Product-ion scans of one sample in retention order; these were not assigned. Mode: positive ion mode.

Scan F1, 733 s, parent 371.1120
73.050 = 62
133.019 = 11
149.048 = 8
222.944 = 8
248.995 = 24
250.976 = 90
251.976 = 13
252.960 = 35
254.940 = 9
265.028 = 21
267.008 = 100
268.007 = 17
268.992 = 29
281.061 = 21

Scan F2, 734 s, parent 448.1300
141.983 = 8
224.970 = 4
266.978 = 7
292.983 = 8
305.991 = 5
306.997 = 6
320.008 = 4
364.106 = 13
388.107 = 9
390.089 = 12
406.118 = 100
407.121 = 19
408.115 = 12

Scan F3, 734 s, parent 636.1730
634.167 = 2
636.164 = 100

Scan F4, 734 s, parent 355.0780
73.052 = 73
85.051 = 25
99.070 = 19
111.070 = 12
113.080 = 27
250.976 = 60
251.967 = 58
252.951 = 36
252.975 = 15
254.934 = 13
267.008 = 100
267.999 = 30
268.988 = 27
324.997 = 32

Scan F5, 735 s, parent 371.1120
73.051 = 68
133.018 = 11
149.050 = 8
222.943 = 8
248.996 = 24
250.976 = 96
251.977 = 14
252.959 = 35
253.955 = 7
265.028 = 26
267.007 = 100
268.008 = 19
268.993 = 32
281.060 = 17

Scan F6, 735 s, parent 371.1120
73.050 = 71
133.018 = 15
149.051 = 10
222.944 = 10
230.256 = 11
248.995 = 21
250.976 = 84
251.975 = 13
252.957 = 37
265.028 = 21
267.008 = 100
268.011 = 16
268.992 = 37
281.059 = 25

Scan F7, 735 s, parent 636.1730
185.036 = 1
634.169 = 2
636.164 = 100

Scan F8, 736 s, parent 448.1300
141.983 = 9
224.968 = 5
266.980 = 10
292.984 = 8
305.992 = 7
306.996 = 5
320.007 = 4
364.105 = 15
388.107 = 12
390.089 = 15
406.118 = 100
407.121 = 24
408.116 = 14

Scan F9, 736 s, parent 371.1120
73.050 = 67
133.017 = 9
149.047 = 9
207.043 = 9
230.256 = 25
248.997 = 28
250.977 = 100
251.976 = 18
252.959 = 37
265.027 = 24
267.008 = 97
268.008 = 11
268.990 = 27
281.056 = 19

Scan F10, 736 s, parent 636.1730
254.286 = 1
634.174 = 1
636.165 = 100

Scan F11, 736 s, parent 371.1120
73.050 = 68
133.018 = 14
212.242 = 10
230.255 = 20
248.997 = 20
250.976 = 94
251.975 = 15
252.954 = 42
252.975 = 9
265.030 = 34
267.007 = 100
268.006 = 27
268.995 = 38
281.054 = 30

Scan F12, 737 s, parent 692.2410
456.095 = 7
470.112 = 100
471.115 = 25
472.110 = 13
482.111 = 4
692.241 = 4

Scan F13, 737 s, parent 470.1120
99.079 = 2
116.057 = 13
157.110 = 2
172.117 = 10
174.110 = 2
219.991 = 4
249.068 = 2
286.283 = 3
323.089 = 2
327.985 = 3
384.197 = 2
417.838 = 2
451.374 = 3
470.112 = 100

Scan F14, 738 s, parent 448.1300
141.983 = 9
224.968 = 5
266.979 = 10
292.982 = 6
305.992 = 7
306.997 = 5
364.107 = 14
388.106 = 10
390.089 = 16
406.118 = 100
407.120 = 22
408.116 = 13

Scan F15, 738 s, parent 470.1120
81.072 = 2
91.057 = 3
95.088 = 2
116.058 = 7
118.050 = 2
118.069 = 4
121.108 = 3
172.119 = 9
173.125 = 6
286.972 = 2
317.290 = 3
359.262 = 2
429.131 = 2
470.112 = 100

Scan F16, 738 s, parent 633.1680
269.008 = 1
283.047 = 1
525.939 = 1
633.165 = 100

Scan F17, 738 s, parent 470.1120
55.017 = 3
91.060 = 3
95.088 = 3
98.014 = 2
116.059 = 8
172.119 = 19
200.115 = 2
240.976 = 2
251.939 = 2
296.909 = 2
299.264 = 3
406.115 = 3
465.304 = 2
470.111 = 100

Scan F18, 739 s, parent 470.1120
81.073 = 5
88.080 = 1
95.091 = 3
116.055 = 16
138.131 = 2
151.078 = 1
153.135 = 2
172.123 = 8
266.216 = 3
298.316 = 2
416.107 = 4
428.133 = 1
452.264 = 2
470.111 = 100

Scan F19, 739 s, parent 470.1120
65.041 = 1
116.060 = 5
153.000 = 1
172.118 = 5
174.112 = 2
177.171 = 2
182.930 = 3
220.005 = 2
290.081 = 1
350.094 = 5
356.236 = 1
406.115 = 1
452.074 = 1
470.112 = 100

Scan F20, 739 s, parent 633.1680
91.059 = 1
129.120 = 1
185.104 = 1
187.015 = 1
210.031 = 1
227.106 = 2
231.176 = 1
308.071 = 1
359.260 = 1
379.214 = 1
491.334 = 1
539.747 = 1
629.785 = 1
633.165 = 100

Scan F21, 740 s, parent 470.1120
88.083 = 1
97.071 = 2
105.069 = 5
116.059 = 9
121.104 = 1
137.102 = 1
172.118 = 5
177.130 = 1
215.103 = 2
257.916 = 1
396.003 = 2
414.160 = 2
429.327 = 1
470.112 = 100

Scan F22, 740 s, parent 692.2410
470.112 = 100
471.115 = 23
472.109 = 12
482.114 = 4

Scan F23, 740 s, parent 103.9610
65.044 = 24
66.050 = 16
77.044 = 15
80.055 = 32
93.056 = 100

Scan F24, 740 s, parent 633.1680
95.087 = 1
145.100 = 1
186.062 = 3
202.996 = 1
243.071 = 1
267.004 = 1
329.950 = 1
350.320 = 1
510.056 = 1
554.963 = 1
559.129 = 1
575.524 = 1
621.108 = 2
633.167 = 100

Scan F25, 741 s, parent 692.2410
470.112 = 100
471.115 = 21
472.110 = 10
505.364 = 5

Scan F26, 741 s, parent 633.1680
133.111 = 1
142.950 = 2
149.062 = 1
155.045 = 1
266.178 = 2
271.112 = 1
301.079 = 2
350.190 = 1
366.759 = 1
392.978 = 2
509.883 = 1
588.462 = 1
621.973 = 1
633.165 = 100

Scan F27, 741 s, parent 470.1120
81.076 = 2
83.055 = 1
97.052 = 1
116.058 = 3
117.053 = 1
125.140 = 2
137.100 = 1
165.103 = 1
172.121 = 10
205.165 = 1
326.983 = 1
412.064 = 2
415.912 = 3
470.110 = 100

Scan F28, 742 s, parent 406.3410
122.010 = 26
141.984 = 83
165.982 = 49
166.990 = 23
183.994 = 45
224.970 = 41
235.010 = 26
266.979 = 100
290.999 = 29
307.004 = 58
320.007 = 47
364.106 = 80
365.114 = 33
388.108 = 82

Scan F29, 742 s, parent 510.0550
245.915 = 7
328.902 = 22
330.900 = 9
368.921 = 18
370.919 = 12
399.962 = 6
411.966 = 6
414.138 = 23
426.026 = 5
468.041 = 100
469.042 = 21
470.040 = 47
471.051 = 6
510.055 = 17

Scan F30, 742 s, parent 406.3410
98.010 = 25
141.983 = 100
143.980 = 16
165.984 = 27
183.992 = 45
224.966 = 36
248.970 = 42
266.980 = 57
277.996 = 18
306.996 = 32
319.999 = 34
364.102 = 60
365.115 = 16
388.109 = 26

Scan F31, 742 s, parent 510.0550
328.903 = 22
330.900 = 10
368.922 = 16
370.921 = 15
381.931 = 7
399.959 = 5
414.144 = 18
415.145 = 7
426.031 = 6
468.042 = 100
469.047 = 16
470.041 = 55
471.050 = 6
510.054 = 29

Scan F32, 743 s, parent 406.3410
98.010 = 47
122.007 = 24
141.983 = 100
165.983 = 61
183.992 = 25
224.962 = 61
248.968 = 35
264.982 = 22
266.981 = 56
288.988 = 19
306.996 = 53
320.012 = 18
364.108 = 66
388.111 = 31

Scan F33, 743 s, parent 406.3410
98.010 = 26
141.983 = 100
165.985 = 51
171.076 = 28
182.991 = 36
184.000 = 22
224.970 = 67
248.966 = 45
266.981 = 60
291.003 = 41
306.995 = 39
364.106 = 57
388.106 = 52
390.077 = 22

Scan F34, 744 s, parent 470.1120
116.055 = 1
172.119 = 3
173.118 = 3
185.816 = 2
204.096 = 1
231.120 = 4
298.326 = 1
298.946 = 1
322.046 = 1
386.086 = 1
406.116 = 1
434.959 = 1
442.372 = 2
470.109 = 100

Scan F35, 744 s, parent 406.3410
79.060 = 18
141.983 = 100
165.981 = 21
183.991 = 18
224.972 = 13
248.968 = 31
266.981 = 56
267.009 = 18
306.995 = 41
320.011 = 27
322.003 = 18
364.109 = 37
365.112 = 17
388.107 = 38

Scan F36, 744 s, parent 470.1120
106.079 = 2
116.057 = 7
125.104 = 2
165.095 = 1
172.120 = 7
177.052 = 1
211.071 = 1
255.900 = 2
269.236 = 4
326.978 = 2
350.020 = 2
386.092 = 3
406.123 = 4
470.114 = 100

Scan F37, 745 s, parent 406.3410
98.012 = 52
127.050 = 45
141.982 = 100
223.009 = 31
224.969 = 42
235.010 = 41
248.970 = 58
266.986 = 76
277.996 = 27
293.982 = 25
307.000 = 57
320.012 = 56
364.105 = 97
388.109 = 53

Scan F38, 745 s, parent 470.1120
79.056 = 2
81.072 = 4
95.091 = 2
156.965 = 1
172.124 = 7
225.763 = 3
248.251 = 1
268.056 = 1
278.102 = 1
293.979 = 2
326.978 = 2
364.099 = 2
427.259 = 1
470.113 = 100

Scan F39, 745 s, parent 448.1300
141.983 = 10
224.968 = 6
248.968 = 4
266.979 = 11
292.983 = 9
305.991 = 8
306.999 = 6
320.007 = 5
364.105 = 15
388.107 = 13
390.088 = 16
406.118 = 100
407.120 = 26
408.117 = 14

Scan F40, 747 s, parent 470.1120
69.075 = 1
88.081 = 3
94.968 = 1
95.087 = 1
114.101 = 1
116.055 = 4
128.150 = 1
147.090 = 1
172.122 = 3
187.158 = 1
277.999 = 2
297.186 = 1
428.100 = 2
470.115 = 100

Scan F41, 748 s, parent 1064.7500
86.100 = 48
199.187 = 53
201.130 = 42
227.183 = 100
229.125 = 33
328.196 = 64
342.211 = 50
380.288 = 95
398.300 = 99
441.282 = 81
493.376 = 44
511.388 = 78
624.474 = 34
685.465 = 48

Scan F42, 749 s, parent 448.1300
141.983 = 11
183.993 = 5
224.967 = 5
266.979 = 12
292.983 = 10
305.992 = 7
306.997 = 6
320.007 = 6
364.106 = 17
388.106 = 14
390.088 = 16
406.118 = 100
407.120 = 24
408.116 = 15

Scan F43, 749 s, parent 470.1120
116.058 = 1
117.073 = 1
172.120 = 4
175.151 = 1
200.072 = 1
232.011 = 1
232.131 = 1
249.184 = 1
259.885 = 1
441.236 = 1
442.104 = 1
446.920 = 1
460.961 = 1
470.110 = 100

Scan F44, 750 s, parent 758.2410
73.051 = 7
147.071 = 32
149.051 = 18
207.039 = 12
221.091 = 29
267.007 = 12
281.059 = 100
282.060 = 19
324.997 = 6
326.976 = 23
341.027 = 46
342.027 = 10
355.080 = 7
415.048 = 9

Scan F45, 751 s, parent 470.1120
95.092 = 1
97.099 = 2
116.056 = 4
119.091 = 1
161.038 = 1
172.119 = 6
173.120 = 1
200.092 = 1
253.794 = 1
256.217 = 1
312.193 = 1
370.279 = 1
430.094 = 1
470.113 = 100

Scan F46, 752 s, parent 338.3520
88.079 = 16
102.096 = 10
256.271 = 100
257.275 = 15

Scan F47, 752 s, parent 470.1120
81.074 = 2
104.960 = 1
116.065 = 2
147.083 = 1
172.110 = 3
282.151 = 1
288.288 = 2
326.959 = 1
347.144 = 1
399.295 = 1
406.101 = 1
428.086 = 3
428.114 = 1
470.113 = 100

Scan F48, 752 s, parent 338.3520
88.079 = 13
102.095 = 12
256.271 = 100
257.274 = 17

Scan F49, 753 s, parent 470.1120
57.072 = 1
88.081 = 2
103.058 = 1
109.105 = 1
116.057 = 3
165.090 = 1
229.167 = 1
244.212 = 1
281.181 = 1
326.980 = 1
327.261 = 1
384.995 = 1
428.101 = 1
470.112 = 100

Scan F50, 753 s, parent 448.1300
141.982 = 9
224.966 = 6
266.979 = 13
292.983 = 10
305.990 = 7
306.999 = 6
320.007 = 5
364.107 = 15
388.105 = 14
390.088 = 17
406.118 = 100
407.120 = 25
408.115 = 15

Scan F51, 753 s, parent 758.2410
73.051 = 6
147.071 = 31
149.050 = 19
207.038 = 13
221.091 = 28
267.007 = 11
281.059 = 100
282.060 = 20
283.056 = 6
326.975 = 24
341.026 = 48
342.027 = 9
355.079 = 5
415.048 = 8

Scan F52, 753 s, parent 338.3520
88.080 = 15
102.095 = 12
256.271 = 100
257.274 = 17

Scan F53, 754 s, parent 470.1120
86.009 = 3
88.084 = 1
91.052 = 1
100.080 = 1
116.054 = 1
142.955 = 1
172.122 = 4
173.118 = 1
270.288 = 1
326.969 = 2
372.800 = 1
427.180 = 1
452.109 = 1
470.112 = 100

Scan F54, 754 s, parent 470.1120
68.054 = 1
95.088 = 1
116.055 = 3
131.089 = 1
172.115 = 3
195.064 = 1
234.015 = 1
291.891 = 1
293.245 = 1
327.910 = 2
429.076 = 1
451.368 = 2
463.089 = 2
470.113 = 100

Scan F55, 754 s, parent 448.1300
141.983 = 11
224.968 = 6
248.968 = 4
266.980 = 11
292.984 = 10
305.991 = 7
306.996 = 7
320.007 = 5
364.107 = 16
388.106 = 12
390.089 = 17
406.118 = 100
407.121 = 25
408.116 = 14

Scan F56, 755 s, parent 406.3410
141.982 = 80
165.982 = 50
183.990 = 42
224.973 = 54
235.006 = 26
248.966 = 69
266.978 = 100
268.972 = 20
306.999 = 56
320.008 = 43
321.007 = 22
364.104 = 71
366.114 = 32
388.100 = 53

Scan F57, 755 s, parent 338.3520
88.079 = 15
102.095 = 10
116.111 = 4
256.271 = 100
257.275 = 20

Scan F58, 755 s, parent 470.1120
88.079 = 1
91.053 = 2
95.092 = 1
109.108 = 1
116.053 = 3
135.033 = 1
201.124 = 2
212.243 = 1
270.193 = 2
326.972 = 1
401.052 = 1
429.098 = 1
430.088 = 1
470.112 = 100

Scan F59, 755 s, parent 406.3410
141.983 = 100
183.992 = 31
223.004 = 20
224.967 = 71
248.969 = 25
264.993 = 25
266.979 = 48
267.981 = 27
268.967 = 35
291.007 = 24
307.011 = 27
364.105 = 53
388.100 = 35
390.104 = 18

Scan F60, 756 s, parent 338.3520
88.080 = 11
102.095 = 8
256.272 = 100
257.274 = 16

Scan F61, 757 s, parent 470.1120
80.053 = 1
88.078 = 1
142.078 = 1
149.137 = 1
172.121 = 5
199.167 = 1
200.110 = 1
201.961 = 1
211.134 = 1
212.241 = 2
428.096 = 2
452.094 = 2
462.873 = 1
470.112 = 100

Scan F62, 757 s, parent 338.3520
81.073 = 6
83.089 = 7
88.079 = 10
93.074 = 6
95.088 = 5
102.095 = 13
116.113 = 5
256.271 = 100
257.275 = 16

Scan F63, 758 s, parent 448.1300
141.983 = 8
183.994 = 4
224.968 = 5
266.980 = 12
292.983 = 9
305.992 = 6
306.998 = 6
320.008 = 6
364.106 = 15
388.107 = 11
390.088 = 17
406.119 = 100
407.121 = 23
408.115 = 14

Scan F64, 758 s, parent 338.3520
69.076 = 9
79.058 = 7
81.073 = 9
83.090 = 15
88.079 = 10
91.057 = 7
93.074 = 12
95.090 = 12
97.105 = 7
102.096 = 7
107.091 = 6
121.106 = 7
256.272 = 100
257.275 = 16

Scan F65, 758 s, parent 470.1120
87.063 = 3
113.078 = 1
116.055 = 2
172.121 = 4
200.117 = 2
208.171 = 2
223.084 = 1
269.150 = 2
301.187 = 2
409.395 = 1
412.059 = 1
428.133 = 2
429.092 = 3
470.111 = 100

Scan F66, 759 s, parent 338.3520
69.073 = 9
79.056 = 7
81.072 = 13
83.088 = 12
88.079 = 8
91.057 = 8
93.073 = 11
95.092 = 15
97.067 = 9
97.102 = 9
102.094 = 8
107.090 = 11
256.272 = 100
257.275 = 14

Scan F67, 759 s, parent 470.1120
148.090 = 1
169.975 = 1
172.121 = 6
173.122 = 1
206.066 = 2
223.968 = 1
230.253 = 2
260.105 = 1
294.787 = 2
326.984 = 2
384.250 = 1
429.218 = 1
454.149 = 1
470.112 = 100

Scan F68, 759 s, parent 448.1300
141.983 = 9
183.995 = 4
224.968 = 5
266.979 = 12
292.984 = 10
305.991 = 7
306.998 = 7
320.008 = 5
364.106 = 16
388.107 = 11
390.089 = 15
406.118 = 100
407.121 = 24
408.115 = 15

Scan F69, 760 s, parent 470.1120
81.072 = 2
95.092 = 2
97.031 = 1
105.075 = 1
116.057 = 3
119.093 = 2
172.123 = 3
193.987 = 1
237.021 = 1
264.136 = 5
342.021 = 1
375.080 = 1
428.095 = 2
470.113 = 100

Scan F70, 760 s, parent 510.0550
328.904 = 18
368.921 = 20
370.919 = 8
381.927 = 6
414.142 = 21
423.983 = 6
426.024 = 9
468.043 = 100
469.045 = 15
470.038 = 40
510.050 = 14

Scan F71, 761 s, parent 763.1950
73.051 = 1
147.070 = 3
148.072 = 1
149.068 = 2
221.093 = 1
223.088 = 1
281.061 = 4
282.060 = 4
283.057 = 5
284.058 = 2
328.975 = 2
343.026 = 3
345.024 = 1
763.195 = 100

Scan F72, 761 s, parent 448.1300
141.983 = 10
224.969 = 6
248.969 = 4
266.980 = 12
292.984 = 10
305.990 = 6
306.998 = 5
320.007 = 6
364.106 = 16
388.109 = 12
390.087 = 17
406.119 = 100
407.121 = 24
408.116 = 13

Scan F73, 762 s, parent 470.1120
81.071 = 1
116.055 = 4
121.106 = 3
153.101 = 2
225.990 = 1
238.084 = 1
250.983 = 1
292.090 = 1
321.987 = 1
326.974 = 3
338.038 = 1
376.061 = 1
429.095 = 2
470.110 = 100

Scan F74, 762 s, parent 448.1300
141.983 = 10
183.995 = 4
224.968 = 5
266.980 = 11
292.982 = 9
305.991 = 7
306.999 = 7
320.005 = 4
364.107 = 14
388.108 = 13
390.089 = 16
406.118 = 100
407.121 = 25
408.116 = 14

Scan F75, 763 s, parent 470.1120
95.087 = 3
116.058 = 10
121.111 = 2
144.088 = 2
145.104 = 5
149.133 = 2
156.080 = 2
203.119 = 3
242.155 = 2
306.341 = 3
309.319 = 2
316.874 = 2
326.978 = 4
470.115 = 100

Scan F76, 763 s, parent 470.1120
73.051 = 5
81.070 = 2
116.057 = 5
119.087 = 6
121.072 = 2
161.064 = 2
172.118 = 4
200.115 = 4
297.927 = 2
326.984 = 4
327.992 = 3
335.183 = 2
443.126 = 2
470.111 = 100

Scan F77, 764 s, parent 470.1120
73.051 = 5
88.082 = 4
91.058 = 3
109.105 = 5
131.094 = 4
165.129 = 9
172.125 = 6
285.923 = 3
286.937 = 3
326.977 = 10
375.956 = 3
376.071 = 2
431.356 = 2
470.114 = 100

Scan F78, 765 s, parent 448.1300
141.983 = 8
224.967 = 5
266.979 = 8
292.982 = 8
305.990 = 7
306.998 = 6
320.005 = 6
364.107 = 13
388.106 = 10
390.088 = 15
406.118 = 100
407.121 = 20
408.116 = 12

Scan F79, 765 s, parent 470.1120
82.074 = 6
95.090 = 5
116.060 = 3
172.118 = 5
189.064 = 5
199.153 = 2
247.243 = 5
306.939 = 3
326.975 = 3
327.973 = 4
328.983 = 15
362.957 = 2
400.000 = 2
470.112 = 100

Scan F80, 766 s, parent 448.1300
141.984 = 8
224.967 = 5
266.980 = 10
292.983 = 10
293.987 = 4
305.991 = 5
306.997 = 5
320.008 = 4
364.105 = 13
388.106 = 9
390.088 = 14
406.118 = 100
407.120 = 21
408.115 = 12

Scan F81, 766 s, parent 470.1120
57.074 = 8
70.066 = 3
88.080 = 3
91.062 = 3
109.099 = 3
116.058 = 13
164.935 = 3
172.121 = 12
295.182 = 3
298.312 = 4
326.977 = 5
328.903 = 3
454.097 = 6
470.113 = 100

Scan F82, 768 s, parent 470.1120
79.059 = 3
93.076 = 3
95.088 = 4
128.147 = 4
138.037 = 4
139.075 = 4
149.024 = 3
172.131 = 7
199.194 = 4
200.113 = 3
326.964 = 7
387.098 = 4
467.207 = 4
470.114 = 100

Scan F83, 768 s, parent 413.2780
71.988 = 8
77.044 = 8
116.056 = 44
135.006 = 9
171.011 = 45
189.021 = 84
190.025 = 11
228.996 = 6
301.150 = 100
302.159 = 13
326.969 = 22
326.991 = 12
372.270 = 6
413.277 = 33

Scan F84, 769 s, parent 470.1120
61.991 = 4
79.061 = 5
91.057 = 4
95.122 = 4
116.056 = 6
132.050 = 4
172.124 = 8
200.141 = 4
210.087 = 4
321.175 = 4
350.099 = 4
376.084 = 6
436.113 = 4
470.112 = 100

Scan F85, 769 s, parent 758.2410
147.071 = 32
149.050 = 19
207.040 = 15
221.092 = 27
267.007 = 11
281.060 = 100
282.061 = 20
283.057 = 8
324.996 = 6
326.975 = 22
341.027 = 47
342.028 = 10
355.079 = 6
415.048 = 9

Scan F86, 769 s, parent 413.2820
71.090 = 5
73.047 = 5
88.028 = 8
116.058 = 21
123.124 = 4
128.148 = 5
171.012 = 24
172.122 = 6
189.024 = 100
190.025 = 10
267.003 = 11
301.148 = 85
302.153 = 19
326.974 = 19

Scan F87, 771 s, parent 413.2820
116.059 = 36
133.021 = 15
171.009 = 25
172.123 = 12
189.020 = 100
202.222 = 13
250.976 = 33
252.958 = 15
267.002 = 29
268.013 = 17
269.002 = 26
301.150 = 60
326.975 = 26
413.277 = 20

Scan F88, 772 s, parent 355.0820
73.050 = 89
88.028 = 17
88.079 = 31
100.067 = 8
250.977 = 82
251.978 = 10
252.956 = 41
253.950 = 12
254.934 = 8
267.007 = 100
268.010 = 18
268.995 = 13
269.986 = 10
314.176 = 10

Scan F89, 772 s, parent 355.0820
73.050 = 71
88.079 = 40
98.051 = 11
99.065 = 9
116.066 = 12
178.967 = 17
250.977 = 100
251.978 = 15
252.947 = 23
252.971 = 17
267.008 = 88
268.006 = 23
268.999 = 17
269.991 = 20

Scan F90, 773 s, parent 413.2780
74.051 = 13
93.072 = 12
116.058 = 50
139.997 = 12
171.012 = 11
171.028 = 12
189.020 = 36
230.253 = 27
250.979 = 27
252.959 = 11
267.010 = 15
268.012 = 13
326.976 = 100
327.974 = 42

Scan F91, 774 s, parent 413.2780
116.056 = 21
133.101 = 18
169.113 = 10
189.025 = 9
222.938 = 10
228.905 = 12
250.973 = 18
251.962 = 10
252.953 = 19
267.007 = 28
324.982 = 11
326.974 = 100
327.970 = 37
410.100 = 9
